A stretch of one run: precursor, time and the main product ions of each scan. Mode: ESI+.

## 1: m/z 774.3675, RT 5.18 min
158.105|100
486.946|100
608.295|100
386.254|94
190.094|91
419.223|91
472.910|87
567.395|85
709.265|85
720.298|85
166.123|83
649.329|83
440.008|81
175.107|77
579.364|77
736.986|77
109.101|75
328.191|74
552.306|74
564.267|74
353.108|72
609.306|72
619.228|72
431.179|70
535.186|70
763.005|70
226.942|68
357.154|68

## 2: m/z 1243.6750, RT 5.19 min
633.361|100
634.365|40
635.364|12
732.299|9
731.275|8
636.365|7
134.096|7
423.225|7
621.384|7
151.109|6
543.035|6
258.790|6
524.031|6
669.274|6
1200.022|6
1010.709|6
219.116|6
732.266|6
754.963|6
655.107|5
1117.688|5
330.158|5
416.193|5
411.038|5
759.365|5
1128.290|5
729.282|5

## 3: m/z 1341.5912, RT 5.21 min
633.361|100
634.364|68
635.369|16
444.997|7
353.318|6
636.369|6
1022.491|6
318.240|6
358.219|6
632.380|6
617.232|6
729.288|6
1010.090|5
557.660|5
731.285|5
541.187|5
1188.882|5
1279.917|5
183.106|5
1068.900|5
439.086|5
497.164|5
646.387|5
732.270|4

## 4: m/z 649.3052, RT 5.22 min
646.372|100
647.368|80
590.432|69
547.305|67
601.273|67
433.268|61
428.168|58
611.278|58
520.480|56
532.185|56
484.290|55
140.921|54
181.124|54
203.088|54
315.180|54
202.084|52
633.301|52
551.330|51
299.132|50
439.182|50
234.971|49
561.341|49
134.099|48
137.057|48
645.374|48
508.062|46
647.136|46
297.007|45

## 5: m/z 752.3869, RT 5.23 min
253.153|100
500.270|74
403.223|30
597.346|28
190.089|21
143.095|20
237.122|20
203.139|20
376.884|20
109.955|19
471.242|19
184.966|18
224.109|18
264.167|18
259.156|18
404.229|18
399.200|17
403.677|17
427.279|17
259.178|17
575.138|17
607.319|17
219.113|16
223.106|16
395.685|16
100.117|16
241.123|16
288.922|16

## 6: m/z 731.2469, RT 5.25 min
729.283|100
467.260|29
669.279|28
667.292|28
670.269|20
587.383|18
668.294|17
687.294|17
107.053|16
645.191|13
226.956|12
486.281|12
300.157|12
490.912|12
245.154|12
480.280|12
495.211|11
387.132|11
572.214|11
658.695|11
700.314|11
233.194|10
286.095|10
351.172|10
438.271|10
468.261|10
459.269|10
685.309|10

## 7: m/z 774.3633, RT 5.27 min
621.375|100
700.389|99
551.372|96
419.256|92
420.253|92
564.282|84
730.379|82
226.962|76
356.160|76
624.326|76
556.298|75
680.726|70
483.267|67
711.143|67
408.227|65
200.151|63
399.223|63
401.247|63
730.393|63
747.404|63
686.130|62
467.242|61
717.383|61
731.404|59
409.252|58
707.217|58
717.216|58
228.148|57

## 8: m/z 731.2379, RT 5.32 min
729.280|100
669.278|28
667.281|21
668.285|12
438.264|9
468.266|8
467.262|8
670.282|8
437.258|6
537.181|6
493.188|5
685.292|5
215.087|5
495.187|5
511.272|5
688.294|5
686.300|4
183.136|4
193.093|4
592.782|4
687.289|4
626.297|4
390.203|4
713.261|4
718.792|4
541.893|4
575.794|4
158.967|3

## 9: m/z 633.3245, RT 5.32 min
631.301|100
534.295|22
597.320|18
270.085|18
595.321|18
196.131|17
573.342|16
202.083|14
296.181|14
420.236|13
559.342|12
410.168|11
535.301|11
325.209|11
575.343|11
574.340|11
158.075|10
235.137|10
437.242|10
419.235|9
604.569|9
166.122|9
158.967|8
392.230|8
537.366|8
421.229|8
258.112|7
308.055|7

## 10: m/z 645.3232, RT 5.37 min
546.288|100
507.257|88
398.232|75
547.296|70
121.069|69
257.081|69
168.096|67
246.158|67
134.098|63
153.055|63
259.166|62
319.218|62
260.112|61
308.152|61
539.618|61
310.959|60
343.998|60
207.086|58
420.689|58
514.120|58
555.795|58
181.121|57
451.238|57
562.995|57
641.549|57
393.296|56
566.954|56
115.070|55

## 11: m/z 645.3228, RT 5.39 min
546.291|100
523.247|62
431.231|44
463.112|38
527.795|34
149.095|33
290.155|33
340.141|33
125.099|32
302.177|32
547.355|32
318.266|32
408.024|32
422.990|32
630.354|31
643.067|31
148.077|30
225.157|30
265.071|30
538.509|30
546.029|30
578.789|30
235.124|29
364.975|29
481.332|29
188.111|29
534.706|29
316.656|28

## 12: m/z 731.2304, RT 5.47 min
729.283|100
669.277|22
667.282|15
668.284|11
685.283|10
687.290|8
437.251|7
467.260|7
670.280|6
485.269|5
513.205|4
495.189|4
441.146|4
713.306|4
438.249|3
449.252|3
688.296|3
671.286|3
728.770|3
374.128|3
318.250|3
493.199|2
393.199|2
420.467|2
713.589|2
727.878|2
668.964|2
329.103|2

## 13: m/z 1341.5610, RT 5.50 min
633.358|100
634.362|47
635.365|14
731.276|9
631.294|7
634.289|6
732.280|5
636.306|5
636.353|5
637.382|5
724.667|4
729.285|4
427.045|4
857.524|4
479.328|4
774.988|4
301.180|3
731.334|3
631.246|3
362.934|3
632.362|3
634.442|3
325.022|3
465.107|3
125.056|3
666.310|3
436.210|3
402.777|3

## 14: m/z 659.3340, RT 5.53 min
546.285|100
374.139|41
657.359|40
303.141|39
432.240|36
207.036|34
113.075|34
132.095|33
247.144|33
299.144|32
193.153|31
500.945|31
606.249|31
625.157|31
173.134|30
239.130|30
367.128|29
205.898|29
371.154|29
91.055|28
134.099|28
326.197|28
353.225|28
439.204|28
643.273|28
334.137|27
438.133|27
467.231|27

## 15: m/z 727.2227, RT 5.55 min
667.280|100
669.280|76
467.261|37
668.284|36
499.187|33
437.249|28
685.295|28
374.127|26
687.291|23
373.125|17
686.300|16
670.281|15
485.274|14
497.191|13
688.288|9
468.264|9
351.133|8
555.190|8
365.123|7
500.190|7
455.264|7
511.207|6
479.180|6
711.278|6
696.253|6
343.126|5
233.151|5
461.171|5

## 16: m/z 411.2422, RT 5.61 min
156.038|100
240.131|57
255.118|34
272.121|28
282.141|26
394.272|25
169.049|25
269.140|25
273.040|21
211.096|21
373.132|20
372.693|19
216.055|18
365.131|18
395.256|18
401.933|18
183.066|17
393.260|17
123.122|16
199.059|16
103.892|15
202.053|15
288.923|15
309.172|15
257.141|15
197.014|15
242.134|15
342.120|15

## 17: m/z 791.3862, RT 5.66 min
789.443|100
606.300|69
788.414|66
631.651|62
245.119|54
722.942|51
730.269|50
607.285|49
657.561|49
699.088|49
217.082|47
254.129|47
286.081|47
413.082|47
488.942|47
687.713|47
719.800|47
195.036|46
374.225|46
457.299|45
666.048|45
687.306|44
431.277|43
579.207|43
678.347|43
758.251|43
261.120|42
424.264|42

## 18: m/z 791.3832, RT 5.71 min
789.440|100
300.157|32
301.156|18
196.134|17
606.304|16
747.262|10
514.294|10
513.288|9
628.349|9
654.523|9
629.367|9
566.318|9
400.240|8
788.490|8
107.965|8
385.166|8
737.821|8
481.145|8
592.327|8
76.912|8
782.729|8
186.957|8
395.865|8
448.154|8
402.212|7
491.219|7
351.189|7
491.276|7

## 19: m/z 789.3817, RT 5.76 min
300.157|100
628.356|29
400.211|24
301.161|14
629.357|14
513.294|14
401.210|11
592.332|11
610.343|8
514.298|7
611.346|6
567.325|6
593.337|6
218.117|6
196.132|5
414.241|5
302.161|5
402.213|5
515.302|4
630.365|4
584.324|4
720.612|4
566.312|4
163.115|3
565.096|3
255.139|3
454.262|3
161.061|3

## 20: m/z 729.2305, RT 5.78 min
667.282|100
669.286|72
467.258|47
170.114|43
685.290|42
727.360|39
121.102|37
419.194|36
596.586|36
722.195|36
272.174|34
468.323|34
656.914|34
437.248|32
493.963|32
718.856|32
374.199|32
687.280|32
467.010|31
607.704|31
495.186|30
559.882|30
711.285|30
122.063|29
726.424|29
226.952|28
265.162|28
327.156|28

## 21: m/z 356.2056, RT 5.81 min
320.255|100
321.256|15
220.937|12
149.122|7
282.917|7
328.197|6
309.069|5
141.055|5
162.017|5
322.274|5
209.052|5
200.085|5
271.108|5
303.303|4
320.200|4
223.116|4
319.798|4
293.343|4
332.305|4

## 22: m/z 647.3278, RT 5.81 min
424.180|100
535.293|63
419.225|61
534.299|57
645.373|56
335.176|51
202.084|43
137.099|41
320.256|40
358.154|39
420.197|39
582.810|38
90.917|36
176.107|36
518.300|36
169.088|35
295.190|35
545.047|35
633.379|35
303.022|34
343.246|34
249.054|33
533.305|33
127.115|32
150.051|32
380.705|32
421.226|32
412.219|32

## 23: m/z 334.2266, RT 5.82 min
280.263|100
263.237|48
245.224|22
316.239|17
264.242|15
151.145|11
281.267|11
149.132|11
217.188|11
179.178|10
107.087|10
258.280|9
147.114|9
246.226|9
97.064|8
95.085|8
221.227|8
111.121|8
90.069|7
102.071|7
151.113|7
148.125|7
210.196|7
175.152|7
232.929|7
211.189|6
317.247|6
182.149|6

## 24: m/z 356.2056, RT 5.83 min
320.257|100
321.259|16
313.182|3
322.261|2

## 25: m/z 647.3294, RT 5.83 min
534.296|100
419.232|48
535.297|47
276.159|43
533.304|39
537.264|37
533.692|32
381.183|31
425.196|31
524.320|31
645.410|31
274.025|30
424.182|30
101.057|29
281.134|29
391.228|29
386.844|29
412.265|29
183.120|28
299.136|28
134.093|27
451.536|26
453.305|26
535.376|26
547.214|26
601.417|26
287.140|25
374.888|25

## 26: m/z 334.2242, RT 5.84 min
280.262|100
263.238|45
245.226|27
281.264|20
316.237|19
149.135|12
184.169|12
179.178|11
135.116|11
109.100|11
226.110|10
153.128|10
95.084|9
281.313|9
137.054|8
156.136|8
264.241|8
139.110|8
215.923|8
219.208|8
165.168|8
312.144|8
265.242|8
179.967|7
198.952|7
112.119|7
293.913|7
115.054|7

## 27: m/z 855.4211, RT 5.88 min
307.153|100
571.323|89
813.696|78
359.939|68
388.299|64
723.272|61
586.834|60
499.214|59
293.252|57
266.155|52
320.258|51
789.428|50
565.282|48
305.219|47
459.235|46
593.059|46
171.120|43
461.361|43
685.349|43
818.955|43
158.965|42
629.954|42
321.202|41
812.278|41
420.806|40
754.241|40
285.111|39
757.438|39

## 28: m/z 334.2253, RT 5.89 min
280.263|100
263.237|53
245.226|26
281.263|25
179.182|14
121.099|13
246.235|11
259.170|10
316.241|10
135.114|9
189.159|9
264.244|7
165.217|7
205.187|7
176.953|7
286.197|7
317.249|7
95.093|7
142.123|7
240.013|6
109.069|6
136.115|6
149.130|6
198.182|6
166.164|6
230.153|6
173.094|6
268.139|6

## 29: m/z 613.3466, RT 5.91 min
610.344|100
215.138|78
134.096|61
417.270|51
585.402|47
376.223|46
611.341|44
335.190|43
211.193|41
210.184|40
352.258|38
139.110|37
169.131|32
98.061|29
426.305|28
320.255|26
356.227|26
174.127|25
355.274|25
204.100|24
228.198|24
232.166|24
243.904|24
390.180|23
424.321|23
327.271|23
238.177|22
452.322|22

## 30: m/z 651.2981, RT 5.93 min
649.374|100
128.114|95
119.087|86
285.229|83
481.167|78
128.069|77
631.500|74
241.122|71
397.049|69
649.318|69
200.066|68
459.006|66
228.016|65
336.221|65
496.126|63
186.092|62
240.946|62
444.282|62
480.155|62
183.029|60
184.959|60
203.146|60
238.174|60
536.503|60
196.890|58
585.733|58
499.994|57
623.729|57

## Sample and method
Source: Cyanobacteria
Instrument: maXis
Preparation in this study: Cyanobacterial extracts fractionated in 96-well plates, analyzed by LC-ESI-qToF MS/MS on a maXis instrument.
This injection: method: LC-ESI-qToF MS/MS, maXis
Title: Cyanobacteria
